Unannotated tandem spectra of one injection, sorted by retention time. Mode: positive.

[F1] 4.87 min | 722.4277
102.1283 239
184.0712 47
185.0752 32
186.0770 14
282.2739 10
468.3513 11
509.1870 38
538.4644 46
539.4642 184
565.2490 9
621.3134 125
662.4556 36
663.4564 294
705.4630 13
722.4316 999

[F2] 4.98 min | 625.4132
105.0690 119
565.2578 34
565.4004 9
607.4393 35
625.4108 999

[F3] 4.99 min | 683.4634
59.0621 69
59.0704 9
264.2640 19
265.2693 78
500.4489 43
623.3039 29
623.3354 10
623.4313 112
623.4570 10
624.4353 38
643.2919 29
666.4193 30
681.1920 40
683.4623 999

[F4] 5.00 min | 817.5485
163.1106 73
203.1415 8
219.1734 337
470.2276 20
526.2864 8
538.2942 9
576.2711 105
632.3341 187
688.3959 144
744.4606 8
800.5167 6
814.9188 10
817.5474 999

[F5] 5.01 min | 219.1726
54.9925 52
56.9643 23
71.9516 28
91.0584 12
98.9754 999
99.0113 13
105.0689 34
116.9846 56
119.0858 14
121.1019 19
128.0598 37
129.0652 27
158.9955 117
159.0317 207
161.1346 47
175.1495 43
177.0028 17
177.0412 74
195.0497 12
200.9196 12
203.1432 191
219.1736 600

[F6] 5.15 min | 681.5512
468.4760 20
474.4652 17
492.4767 15
498.4846 201
621.3094 7
622.4785 330
679.3681 5
681.5523 999

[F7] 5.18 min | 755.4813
184.0718 57
185.0749 27
186.0769 11
264.0485 13
514.4580 151
572.5052 25
638.4514 333
695.2646 16
696.4921 32
697.5246 839
755.4844 999

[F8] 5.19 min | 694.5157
184.0726 6
252.2297 8
280.2638 21
346.0085 12
448.7812 21
474.4661 89
475.4689 28
492.4765 113
493.4853 24
579.5331 23
602.9847 9
610.3870 7
624.4060 10
628.4037 11
635.9481 8
654.4143 44
664.9830 99
665.4847 50
686.0242 7
692.2901 7
692.7731 13
694.5190 999

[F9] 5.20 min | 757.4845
184.0732 45
514.4642 109
638.4523 258
639.4600 10
640.4567 33
675.9688 14
697.5256 999
698.4544 37
698.5225 21
699.5283 82
699.5569 10
705.5060 35
706.0113 32
757.4877 349

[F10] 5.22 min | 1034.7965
514.4581 51
515.4635 11
638.4487 131
639.4495 25
694.5179 24
697.5239 999
698.5266 221
1031.7850 25
1032.2958 53
1034.7935 299

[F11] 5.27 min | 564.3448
162.9443 12
163.1135 22
203.1402 29
217.1609 64
219.1734 999
260.1635 415
282.0365 39
346.1758 621
547.3317 54
564.3427 749

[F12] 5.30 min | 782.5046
184.0720 198
217.1563 12
219.1730 104
260.1644 74
303.1676 27
346.1754 75
517.4326 9
540.4786 11
541.4759 44
564.3418 106
599.4684 18
599.5027 29
638.4523 31
664.4644 17
665.4697 98
697.5214 91
700.4790 15
723.4854 51
723.5365 11
724.5435 239
780.0280 17
782.5099 999

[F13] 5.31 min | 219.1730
56.9678 36
71.9549 20
98.9757 485
99.0068 11
105.0681 17
107.0843 12
116.9845 20
119.0865 45
121.1023 50
128.0630 19
131.0879 13
133.1012 40
145.1011 24
158.9965 32
159.0311 147
161.1315 23
177.0430 23
187.1096 12
188.1165 19
195.0570 12
203.1425 256
219.1736 999

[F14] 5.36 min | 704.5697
124.9993 8
184.0729 298
185.0755 136
186.0770 106
187.0809 14
686.5566 11
702.3032 6
704.5681 999

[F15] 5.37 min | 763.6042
71.0727 9
86.0969 61
184.0728 157
198.0871 20
507.3569 7
518.5024 14
540.4758 44
541.4746 27
580.4185 19
638.4449 8
664.4688 53
665.4670 37
680.4366 8
692.5181 63
721.0280 37
723.5418 90
724.5464 127
725.5443 65
733.5163 13
734.0305 8
750.4947 17
763.5948 999

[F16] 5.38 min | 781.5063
86.0982 7
184.0724 47
185.0762 20
186.0787 10
264.0508 7
540.4749 119
597.4851 7
598.4846 17
664.4650 209
699.5431 8
722.4821 35
723.5391 578
779.0396 11
781.4958 999

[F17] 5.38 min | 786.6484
71.0760 6
86.0968 73
184.0727 117
198.0876 38
350.1704 22
568.3387 8
575.5003 12
600.5052 15
601.5140 8
642.4210 5
664.4683 5
701.5521 11
715.5717 51
723.5368 14
724.5506 8
727.4488 7
728.5157 20
769.5004 5
784.1058 6
786.6469 999

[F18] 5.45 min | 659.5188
262.2531 47
500.4775 138
518.4909 404
599.4341 12
627.3805 28
641.5029 95
659.5155 999

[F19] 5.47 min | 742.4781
146.9799 6
162.9547 29
184.0727 83
279.1555 8
521.4552 13
540.4737 131
559.4104 11
559.5144 7
664.4593 54
683.4043 187
683.4507 40
683.4848 24
723.5317 14
740.1479 6
742.4763 999

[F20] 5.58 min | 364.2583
69.0714 45
88.1133 25
118.9231 147
136.9293 126
151.0961 33
162.9451 625
166.0621 104
180.9613 218
184.0719 212
250.2515 104
261.1577 44
294.2067 139
347.3263 101
355.2540 999
355.7554 356
364.2563 927

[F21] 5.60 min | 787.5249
184.0725 169
185.0757 27
444.2225 29
462.2232 7
503.2858 11
593.4577 11
595.4600 27
598.4866 30
601.5021 14
601.5267 10
602.5219 48
604.4927 21
646.4918 30
667.4366 11
668.4305 28
727.5162 17
728.4632 62
752.5228 8
754.5567 8
758.0343 23
778.5418 11
787.5230 999

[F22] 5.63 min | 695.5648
86.0954 9
124.9987 7
184.0738 90
185.0772 8
186.0789 7
337.2389 8
359.2606 7
482.4918 18
488.4808 18
506.4876 20
512.4998 189
580.5369 44
610.3259 7
636.4939 290
693.2339 14
695.5667 999

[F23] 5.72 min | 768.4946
162.9554 26
184.0724 201
450.3015 7
547.4721 12
548.4783 7
570.4598 23
585.4285 16
627.5311 5
694.4524 15
709.4174 200
709.5035 6
753.5240 7
766.0385 6
768.4935 999

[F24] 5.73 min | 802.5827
146.9813 67
219.1738 240
220.1768 99
597.4879 107
619.4700 981
743.4622 999
785.5288 55
799.9487 38

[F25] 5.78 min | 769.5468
124.9977 7
162.9546 6
184.0719 202
185.0764 21
586.5125 13
709.4898 10
709.5812 10
710.4157 37
710.5060 14
711.5438 10
736.5464 8
737.5591 11
752.5148 10
769.5548 999

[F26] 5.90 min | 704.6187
86.0976 33
104.1073 11
124.9997 74
184.0727 999
184.9573 28
185.0749 432
686.5682 116
702.3141 53

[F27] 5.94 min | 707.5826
125.0000 16
184.0728 365
185.0758 111
186.0775 104
187.0795 27
705.2886 6
707.5839 999

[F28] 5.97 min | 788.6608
86.0973 76
184.0723 165
198.0888 29
203.1791 19
361.2736 89
478.3267 19
500.3145 20
502.3289 56
508.3326 15
599.5014 127
603.5334 651
605.5090 84
647.5019 999
648.5063 27
717.5869 40
729.5010 83
788.6627 776

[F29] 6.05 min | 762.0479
124.9996 23
184.0717 276
478.3285 26
500.3129 52
502.2942 15
502.3286 54
546.4583 18
573.4874 69
577.5217 18
579.4697 17
579.4935 51
599.5051 37
621.4870 106
621.9221 18
664.2643 30
682.4404 21
703.4730 138
719.4584 33
719.4822 25
725.5532 18
733.0096 15
762.0441 999

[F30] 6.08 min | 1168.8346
595.4812 23
621.4806 43
692.4882 33
719.4529 28
725.5484 34
726.5498 33
727.5662 25
745.4804 22
751.5705 248
752.5729 86
766.5348 29
778.5341 230
779.5413 23
782.5606 23
802.5331 19
803.5392 29
804.5489 326
805.5515 69
828.5482 27
829.5485 22
1138.7993 30
1168.8237 999

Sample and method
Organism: Homo sapiens
Study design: Serum lipidomics of patients with secondary progressive multiple sclerosis (SPMS) compared with benign multiple sclerosis (BMS). The aim is to find lipid biomarkers that distinguish SPMS from BMS. Pooled plasma, lipid standards and experiment pool runs serve as controls.
Preparation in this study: Serum lipid extraction.
Run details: material: serum; clinical group: secondary progressive multiple sclerosis; method: LC-QTOF positive mode
Dataset: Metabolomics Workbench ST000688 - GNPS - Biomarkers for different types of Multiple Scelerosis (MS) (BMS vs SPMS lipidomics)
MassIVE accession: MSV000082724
